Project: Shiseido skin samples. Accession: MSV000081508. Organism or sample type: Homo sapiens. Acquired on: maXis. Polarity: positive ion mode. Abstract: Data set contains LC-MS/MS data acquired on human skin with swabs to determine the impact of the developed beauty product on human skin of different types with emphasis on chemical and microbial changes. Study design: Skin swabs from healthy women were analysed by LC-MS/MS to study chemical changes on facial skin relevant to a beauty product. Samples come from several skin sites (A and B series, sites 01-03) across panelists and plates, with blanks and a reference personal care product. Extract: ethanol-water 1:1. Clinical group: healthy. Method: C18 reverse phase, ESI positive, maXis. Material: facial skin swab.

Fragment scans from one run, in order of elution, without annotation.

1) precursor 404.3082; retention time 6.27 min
(387.1779 1000) / (308.0711 730) / (369.1624 631) / (388.1727 613) / (365.9371 461) / (154.9256 383) / (317.8818 348) / (336.2558 348) / (380.9730 344) / (320.8582 322) / (247.0983 309) / (289.2152 296) / (283.0871 287) / (323.2336 278) / (359.2614 278) / (147.1156 265) / (351.1512 261) / (95.0836 252) / (320.8144 243) / (353.1481 239) / (158.1160 235) / (384.8329 235) / (362.6753 222) / (385.1515 191) / (371.1679 130)

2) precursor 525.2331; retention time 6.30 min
(227.1988 1000) / (525.2368 991) / (445.2874 301) / (228.2025 270) / (458.8108 172) / (509.3907 166) / (269.1771 162) / (515.1100 152) / (233.0685 151) / (287.1955 138) / (271.9265 133) / (251.0698 132) / (270.1047 131) / (231.1016 124) / (304.2047 122) / (481.4505 120) / (288.1972 119) / (109.0607 118) / (505.2548 112) / (332.9465 111) / (419.2775 111) / (453.7314 108) / (485.5040 108) / (223.1286 103) / (510.3711 103) / (139.0969 95) / (288.8065 95) / (275.2646 94) / (171.1186 93) / (187.0237 89) / (477.4810 85) / (212.2091 78) / (301.2877 78) / (229.2089 76) / (279.1854 75) / (478.7918 75)

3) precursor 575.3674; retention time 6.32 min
(575.3729 1000) / (227.1948 104) / (496.3397 83) / (455.3312 79) / (281.2589 76) / (381.1870 72) / (425.1578 68) / (515.1682 68) / (337.2939 68) / (177.1695 67) / (300.0670 63) / (506.7611 62) / (528.1135 61) / (372.2592 61) / (404.7971 60) / (573.3489 60) / (457.8592 59) / (350.2269 59) / (390.8565 53) / (446.7756 53) / (325.1875 52) / (478.8369 52) / (429.8523 51) / (551.7780 49) / (539.0939 46) / (547.3375 46) / (573.3856 46) / (299.2104 45) / (355.2475 45) / (555.3312 45) / (239.0918 44) / (257.1828 44) / (481.1765 44) / (556.4334 44) / (259.1377 44) / (288.9199 44)

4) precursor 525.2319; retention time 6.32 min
(227.1987 1000) / (255.2268 505) / (304.8957 479) / (228.2069 397) / (446.2907 368) / (313.2068 349) / (484.1426 349) / (381.1971 346) / (464.3029 333) / (151.1611 330) / (507.0656 311) / (337.3121 308) / (419.3230 302) / (488.8166 286) / (256.9691 279) / (428.3600 276) / (464.7966 276) / (427.2208 273) / (371.8407 264) / (447.5193 260) / (395.1399 241) / (207.0581 238) / (127.1430 235) / (375.2430 235) / (445.2753 232) / (341.2106 225) / (485.3531 225) / (435.0099 222) / (332.9027 216) / (499.0206 216) / (425.1580 213) / (133.1040 206) / (473.8007 200) / (411.3096 197) / (471.2876 194) / (523.3495 191)

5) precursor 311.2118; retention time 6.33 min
(260.8952 1000) / (89.0584 616) / (292.9032 496) / (276.9158 444) / (293.0990 338) / (268.2949 323) / (110.8923 135)

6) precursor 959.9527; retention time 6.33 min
(692.6780 1000) / (859.9596 882) / (948.8098 874) / (689.1964 725) / (109.1077 693) / (860.2469 685) / (269.2546 669) / (680.4346 622) / (772.6038 606) / (872.2487 582) / (787.5081 551) / (339.2093 543) / (925.6624 543) / (953.6138 535) / (230.0660 527) / (582.4867 520) / (641.0412 520) / (423.3266 504) / (920.6254 472) / (288.0702 464) / (788.3576 464) / (326.2095 449) / (936.4810 441) / (341.1967 433) / (547.3079 417) / (818.1167 417) / (892.6822 409) / (885.2173 370) / (888.8786 370) / (487.3167 362) / (881.8935 323) / (638.7181 315) / (957.9882 299) / (717.9539 252) / (725.1778 244) / (632.7236 228)

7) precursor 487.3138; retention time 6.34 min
(485.4238 1000) / (360.8663 633) / (133.0844 595) / (368.8699 578) / (437.8312 568) / (277.0895 551) / (407.3232 551) / (467.9294 438) / (373.2753 427) / (375.7957 389) / (449.8030 378) / (202.1110 373) / (301.9038 346) / (471.3110 276) / (299.1919 265) / (453.9990 243) / (342.2837 232) / (485.2774 195) / (356.1620 189) / (263.0158 184) / (485.3370 184) / (398.8494 135) / (453.1216 103) / (325.8199 92) / (430.8375 92)

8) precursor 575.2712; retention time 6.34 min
(455.3311 1000) / (133.0881 745) / (456.3460 725) / (390.8908 677) / (493.2906 671) / (177.1110 613) / (255.2161 520) / (554.4194 520) / (563.3249 520) / (232.1229 466) / (379.2311 461) / (187.0428 441) / (193.1593 441) / (516.7770 426) / (360.8951 402) / (546.7580 397) / (366.9145 392) / (495.3908 382) / (438.8336 378) / (371.2121 368) / (254.1514 358) / (411.3076 348) / (419.2533 348) / (327.2061 338) / (445.3109 333) / (532.7854 319) / (428.2520 314) / (507.0894 314) / (446.8059 289) / (399.0651 279) / (461.8144 279) / (253.2086 270)

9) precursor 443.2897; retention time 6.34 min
(401.1684 1000) / (419.1671 843) / (437.1881 635) / (323.8621 596) / (381.2604 579) / (381.3000 545) / (191.0649 539) / (313.8209 523) / (402.1679 500) / (232.8559 478) / (371.2065 472) / (398.8090 472) / (309.0071 455) / (345.0295 449) / (349.2956 449) / (426.3679 438) / (292.8241 421) / (347.8552 404) / (409.1733 376) / (441.3986 354) / (365.1571 348) / (383.1468 343) / (410.1953 315) / (181.9773 309) / (369.1361 309) / (425.7027 303) / (345.1948 298) / (437.0835 281) / (94.9008 230) / (425.3820 230) / (415.4180 152) / (365.7648 140) / (387.3360 101) / (441.2760 101) / (414.8979 62)

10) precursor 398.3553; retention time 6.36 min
(309.2787 1000) / (310.2790 272) / (273.2519 79) / (271.9101 77) / (365.1414 74) / (279.2281 67) / (312.1351 66) / (96.0542 55) / (387.8809 55) / (283.1866 53) / (161.1310 51) / (359.2234 51) / (396.2620 49) / (380.2908 48) / (353.1786 38) / (381.3023 34) / (337.0305 28) / (362.3061 23) / (307.8850 21) / (310.1353 20)

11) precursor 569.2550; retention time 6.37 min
(133.0842 1000) / (567.7050 624) / (489.3081 567) / (479.7327 450) / (528.0078 433) / (284.1848 429) / (566.8012 409) / (419.2628 401) / (529.5851 397) / (321.0956 336) / (406.8208 336) / (476.4300 336) / (159.1120 332) / (276.0900 328) / (253.2108 324) / (531.2289 324) / (539.2488 324) / (207.0519 316) / (251.8593 316) / (225.1505 312) / (287.1912 312) / (177.1102 308) / (375.1757 296) / (462.7406 296) / (190.0458 291) / (331.2090 288) / (207.1865 280) / (161.1294 275) / (175.1058 271) / (463.7944 271) / (552.2870 271) / (309.2793 247) / (490.3121 239)

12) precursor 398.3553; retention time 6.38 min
(398.3607 1000) / (309.2784 734) / (310.2773 86) / (396.1823 53) / (174.0802 47) / (296.2887 45) / (363.1939 42) / (279.3369 41) / (305.8315 38) / (307.2157 38) / (181.0958 36) / (311.2909 35) / (253.2158 35) / (368.8666 35) / (338.8880 34) / (339.8977 34) / (381.3049 34) / (336.8728 33) / (332.8853 33) / (310.8668 29) / (233.1482 27) / (159.1116 27) / (360.6612 26) / (209.0672 26) / (143.0754 25) / (352.2120 25) / (331.2163 24) / (278.2006 21) / (310.3141 20) / (327.1626 20) / (281.0447 19) / (355.2004 19) / (396.2871 17) / (362.1529 16) / (395.8002 15)

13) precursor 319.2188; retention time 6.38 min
(272.8832 1000) / (202.1204 757) / (299.9011 750) / (283.9251 700) / (269.9146 650) / (159.1266 607) / (203.0192 607) / (266.9575 593) / (230.9356 578) / (275.7921 536) / (281.8983 536) / (277.9351 457)

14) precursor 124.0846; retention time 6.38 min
(124.0854 1000) / (105.9385 185) / (86.9904 156)

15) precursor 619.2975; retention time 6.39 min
(619.3055 1000) / (281.2426 228) / (133.0864 183) / (499.3551 95) / (515.3702 90) / (560.3283 85) / (389.7848 75) / (502.7353 71) / (519.2888 70) / (89.0581 68) / (281.1028 67) / (358.8227 67) / (313.2784 63) / (277.1002 62) / (269.2433 61) / (428.3850 60) / (485.4630 58) / (429.8302 58) / (463.7919 56) / (500.3591 56) / (606.9370 55) / (216.9169 54) / (560.9011 54) / (539.4047 52) / (397.2206 51) / (221.1440 49) / (333.9539 49) / (538.7782 49) / (239.1495 49) / (256.2381 49) / (329.8881 49) / (486.3269 49) / (297.0607 48) / (301.2079 48) / (409.7159 48) / (616.8611 48)

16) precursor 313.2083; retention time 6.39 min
(266.8957 1000) / (311.2315 905) / (192.0721 897) / (241.8757 845) / (153.1308 827) / (297.2450 827) / (247.8855 776) / (290.9431 741) / (311.1781 698) / (275.0809 647) / (93.0675 603) / (302.6850 535) / (311.3067 509) / (166.0955 431) / (237.1057 336) / (253.1668 241)

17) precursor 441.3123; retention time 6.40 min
(441.3189 1000) / (381.2878 108) / (220.1104 45) / (428.4969 40) / (290.2508 38) / (327.3665 36) / (312.9120 34) / (346.2249 34) / (425.1808 34) / (156.9908 30) / (439.3750 29) / (402.8184 28) / (362.8762 28) / (233.0633 27) / (230.9279 26) / (283.2652 26) / (439.2685 25) / (389.8084 25) / (407.1843 25) / (164.9854 23) / (365.1751 23) / (349.1763 22) / (383.1552 22) / (424.3928 22) / (372.8854 22) / (222.9753 21) / (409.3510 21) / (439.3168 19) / (424.9802 18) / (405.1596 18) / (325.2599 13) / (426.3539 5)

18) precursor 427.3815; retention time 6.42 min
(324.3239 1000) / (325.3272 289) / (326.3285 35) / (425.1912 33)

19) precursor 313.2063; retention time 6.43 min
(313.2094 1000) / (246.1827 200) / (97.0991 151) / (109.1008 148) / (275.1935 123) / (274.9189 116) / (297.2397 114) / (295.1824 93) / (311.3586 64) / (294.2297 63) / (239.8945 48) / (305.8787 46) / (233.9299 40)

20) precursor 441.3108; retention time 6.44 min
(425.1736 1000) / (340.3126 758) / (203.0528 725) / (134.9905 668) / (342.8472 618) / (407.1888 595) / (201.1632 556) / (335.2036 550) / (109.0629 511) / (426.1974 488) / (271.1298 427) / (257.2287 421) / (284.2656 421) / (441.3163 416) / (422.0036 410) / (275.1861 404) / (283.2625 399) / (372.3347 399) / (127.1442 387) / (356.9243 387) / (410.1956 348) / (301.3027 337) / (160.0379 309) / (374.8466 303) / (271.1543 298) / (110.9622 247) / (422.8263 208) / (400.1178 129) / (246.2348 101) / (369.1644 73)

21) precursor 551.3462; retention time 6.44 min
(89.0604 1000) / (545.3588 717) / (327.2179 625) / (505.4579 558) / (283.2816 543) / (267.2133 539) / (355.2868 510) / (249.1630 495) / (213.2168 476) / (257.2442 471) / (265.1793 467) / (255.2290 433) / (515.1116 433) / (131.0680 418) / (357.1310 414) / (87.0420 404) / (321.9125 370) / (275.1852 365) / (425.8341 365) / (549.3648 365) / (301.2726 351) / (526.9842 341) / (328.3792 332) / (177.1095 327) / (191.0670 322) / (190.1198 317) / (386.2887 317) / (278.8619 312) / (468.7466 312) / (270.8255 308) / (479.2724 289) / (281.2464 279) / (314.8620 274) / (537.2892 269)

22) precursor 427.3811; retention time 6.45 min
(324.3239 1000) / (427.3871 239) / (325.3279 193) / (326.3317 33)

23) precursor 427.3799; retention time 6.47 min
(324.3252 1000) / (325.3275 314) / (425.1878 35) / (344.8208 24) / (254.8710 24) / (330.3654 23) / (345.2260 23) / (324.3860 21) / (324.2791 20)

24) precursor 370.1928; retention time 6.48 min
(149.0223 1000) / (268.0972 297) / (150.0244 201) / (233.1115 168) / (283.2644 123) / (107.0681 99) / (167.0314 96) / (187.0320 61) / (121.0259 57) / (268.2668 57) / (250.0962 55) / (333.6696 48) / (271.1363 48) / (349.8822 46) / (250.0809 44) / (205.0349 43) / (232.0874 43) / (85.0959 41) / (352.9053 38) / (269.0828 37) / (368.3082 37) / (368.2389 35) / (368.3948 35) / (342.1931 34) / (234.8977 33) / (322.3051 31) / (350.9262 30) / (273.0949 28) / (273.8838 28) / (368.2150 27) / (240.2708 26)

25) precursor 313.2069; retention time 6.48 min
(225.8678 1000) / (244.1043 831) / (290.9913 822) / (155.1445 805) / (248.9023 636) / (213.1089 602) / (220.1149 568) / (311.2510 415) / (299.9064 382) / (123.0658 153)

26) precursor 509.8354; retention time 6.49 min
(133.0836 1000) / (169.1961 865) / (420.3129 622) / (419.2196 604) / (89.0583 595) / (507.4982 587) / (500.7859 517) / (323.2194 500) / (254.1366 487) / (304.6822 487) / (503.3069 483) / (314.8717 469) / (449.9878 465) / (179.1249 439) / (384.8462 430) / (399.0603 426) / (227.2018 413) / (189.0169 409) / (283.1675 404) / (479.2574 396) / (289.1864 387) / (277.0932 378) / (327.2291 374) / (255.2278 365) / (468.3551 365) / (501.3176 361) / (417.2410 348) / (444.3426 348) / (451.4975 343)

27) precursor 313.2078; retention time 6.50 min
(311.1978 1000) / (108.0941 920) / (247.8988 847) / (102.0224 718) / (149.0566 702) / (276.8920 557) / (296.9162 266) / (305.0504 266) / (123.0817 242) / (123.1222 234)

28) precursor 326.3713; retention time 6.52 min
(186.2195 1000) / (285.1291 327) / (310.3187 306) / (303.2126 272) / (289.9686 247) / (284.1544 244) / (257.1500 241) / (311.3456 241) / (284.8466 231) / (285.2726 225) / (315.1762 210) / (301.1665 207) / (290.1061 198) / (219.0295 191) / (285.1508 160) / (292.9309 160)

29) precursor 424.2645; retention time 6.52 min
(424.2704 1000) / (324.3221 203) / (133.0841 182) / (174.0823 116) / (212.9517 103) / (177.1183 98) / (415.1725 97) / (384.1339 95) / (406.9718 94) / (421.7527 89) / (329.8887 88) / (156.1060 87) / (161.1196 86) / (101.0605 83) / (422.2809 83) / (371.2139 78) / (422.3392 77) / (265.2511 69) / (277.0853 69) / (89.0587 68) / (202.1051 66) / (240.1439 64) / (338.2341 63) / (405.2101 61) / (240.8797 61) / (257.2465 61) / (317.3963 61) / (345.2334 58) / (410.8670 56) / (389.9232 54) / (230.9356 53) / (396.9168 45) / (195.1206 45)

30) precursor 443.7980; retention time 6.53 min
(111.1150 1000) / (442.2888 821) / (331.8974 686) / (435.7946 594) / (112.1191 551) / (123.1135 508) / (169.1955 508) / (408.1308 488) / (327.2043 474) / (429.3445 474) / (102.0648 464) / (405.1649 464) / (177.1181 459) / (414.0381 420) / (276.0181 382) / (435.2999 377) / (208.8863 362) / (424.3801 353) / (440.1855 348) / (427.2797 343) / (385.1770 329) / (189.0354 319) / (305.0136 309) / (355.2208 304) / (221.9958 300) / (403.2187 290) / (316.1595 242) / (428.8286 208)

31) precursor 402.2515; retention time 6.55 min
(385.1746 1000) / (89.0591 844) / (250.9367 844) / (309.1872 812) / (400.3077 738) / (267.1236 722) / (342.0559 656) / (332.8583 558) / (385.3454 549) / (383.0208 525) / (314.8407 492) / (305.1733 467) / (346.2028 467) / (340.2613 426) / (333.8421 344) / (362.1808 344) / (399.3712 295) / (400.3533 90)

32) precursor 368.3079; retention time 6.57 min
(322.3109 1000) / (112.1117 533) / (325.8839 459) / (228.2459 332) / (300.9011 315) / (309.2832 310) / (270.1765 297) / (332.9913 284) / (337.8527 284) / (89.0562 271) / (328.9580 262) / (228.2268 258) / (314.2042 258) / (218.1509 245) / (196.9487 231) / (320.0319 48)

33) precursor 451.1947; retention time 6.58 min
(433.1904 1000) / (227.2013 476) / (415.1847 256) / (379.1626 149) / (434.1985 143) / (397.1750 139) / (389.2567 125) / (228.2064 118) / (222.9772 115) / (398.1769 75) / (103.0724 72) / (165.9194 71) / (145.0927 62) / (240.1696 60) / (448.1827 59) / (353.1945 55) / (449.1620 54) / (257.2068 54) / (284.1196 52) / (324.0596 50) / (295.0140 49) / (415.4514 47) / (435.3052 46) / (407.2697 44) / (415.4920 43) / (355.7168 42) / (227.2367 41) / (297.1833 39) / (277.0159 38) / (283.1948 37) / (422.0023 37) / (358.8525 36) / (345.2256 35) / (417.3628 35) / (436.8997 34)

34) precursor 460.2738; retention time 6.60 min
(460.2801 1000) / (227.2000 627) / (457.3169 384) / (319.9484 193) / (457.7819 191) / (228.2022 177) / (455.7164 166) / (378.3180 157) / (458.3423 157) / (301.0947 137) / (177.1133 130) / (229.1999 130) / (249.0835 130) / (441.1457 127) / (283.2672 126) / (85.1014 124) / (314.8450 118) / (458.2302 113) / (222.9708 112) / (412.0019 112) / (416.1736 109) / (452.2299 96) / (458.2030 96) / (268.9264 92) / (377.2144 90) / (417.1645 89) / (380.1609 84) / (381.1611 84) / (445.1950 84) / (190.1623 75) / (239.1998 71) / (369.2271 70) / (458.0627 70)

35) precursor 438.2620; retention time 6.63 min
(415.1862 1000) / (421.3078 992) / (268.8884 886) / (125.9362 870) / (242.9476 847) / (101.0590 832) / (103.0769 810) / (255.2231 756) / (397.1892 725) / (316.2223 710) / (207.1217 687) / (254.1923 664) / (396.1816 649) / (382.8529 634) / (376.3176 626) / (271.1956 618) / (423.3284 611) / (253.1226 603) / (413.1837 596) / (373.8397 565) / (333.2395 534) / (395.1808 504) / (383.1814 489) / (165.1231 450) / (433.1896 450) / (266.9714 443) / (340.9057 435) / (416.1843 428) / (228.1977 412) / (317.1653 389) / (422.3071 389) / (409.8712 366) / (317.1977 343)

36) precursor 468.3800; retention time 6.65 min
(451.3692 1000) / (452.3663 709) / (376.8817 392) / (356.1306 384) / (266.1797 362) / (133.0814 354) / (153.1010 347) / (309.2440 332) / (451.0672 306) / (283.1761 302) / (131.0026 284) / (255.2346 276) / (419.1305 276) / (238.9441 265) / (180.0168 261) / (355.2124 258) / (85.1002 254) / (465.3366 242) / (464.8548 231) / (466.2812 209) / (315.2153 194) / (347.9605 194) / (177.1103 187) / (356.2038 187) / (411.3137 183) / (310.2185 179) / (431.7613 160) / (360.8460 153) / (451.1972 153) / (457.3183 153) / (221.1531 138) / (239.2336 134) / (390.2071 127) / (422.1424 108) / (454.8628 82) / (339.3428 78)

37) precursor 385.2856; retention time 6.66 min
(385.2911 1000) / (383.1808 130) / (383.3149 33) / (315.0969 27) / (298.2824 24) / (233.0709 15) / (383.2243 14) / (366.8766 10)

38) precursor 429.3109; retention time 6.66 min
(429.3171 1000) / (112.0899 44) / (86.0300 38) / (427.3953 33) / (354.7877 31) / (325.3449 30) / (230.0716 29) / (193.0815 27) / (390.8473 26) / (325.3236 26) / (397.1559 26) / (324.3353 25) / (398.8409 24) / (333.1924 22) / (85.0289 22) / (412.1741 21) / (427.2502 21) / (413.1800 21) / (315.2086 20) / (421.7643 20) / (427.3134 20) / (172.9950 19) / (331.1880 19) / (355.2974 19) / (380.8667 18) / (324.3844 17) / (395.1803 17) / (390.1110 14) / (382.3604 12) / (370.2949 8) / (389.1241 7)

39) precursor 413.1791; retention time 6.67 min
(395.1757 1000) / (315.2237 346) / (271.1946 282) / (396.1737 256) / (287.1914 255) / (289.2060 209) / (272.1072 150) / (316.2179 150) / (307.2137 136) / (293.1763 134) / (333.2261 126) / (407.1937 119) / (377.1665 116) / (272.1939 108) / (397.1656 103) / (408.0853 100) / (160.0536 97) / (387.2409 89) / (203.1202 88) / (379.1582 87) / (400.8678 85) / (411.2715 85) / (270.1815 84) / (253.1437 82) / (386.8425 82) / (298.1932 80) / (311.1882 79) / (395.2234 73) / (378.1651 71) / (351.2349 69) / (338.8079 68) / (243.1211 67) / (306.2027 63) / (372.8700 63) / (253.1861 59) / (264.8665 56)

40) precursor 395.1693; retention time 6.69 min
(315.2149 1000) / (289.2025 891) / (307.2198 530) / (333.2273 501) / (297.2054 358) / (269.1743 279) / (325.2185 257) / (190.1087 241) / (261.1369 225) / (367.9324 223) / (377.3279 204) / (316.8932 186) / (292.8979 178) / (202.9751 175) / (334.2381 172) / (271.3387 151) / (289.1696 141) / (287.1841 130) / (288.1884 130) / (356.9089 122) / (271.1913 111) / (387.7316 69) / (390.2678 48) / (290.1014 40) / (319.1875 29)
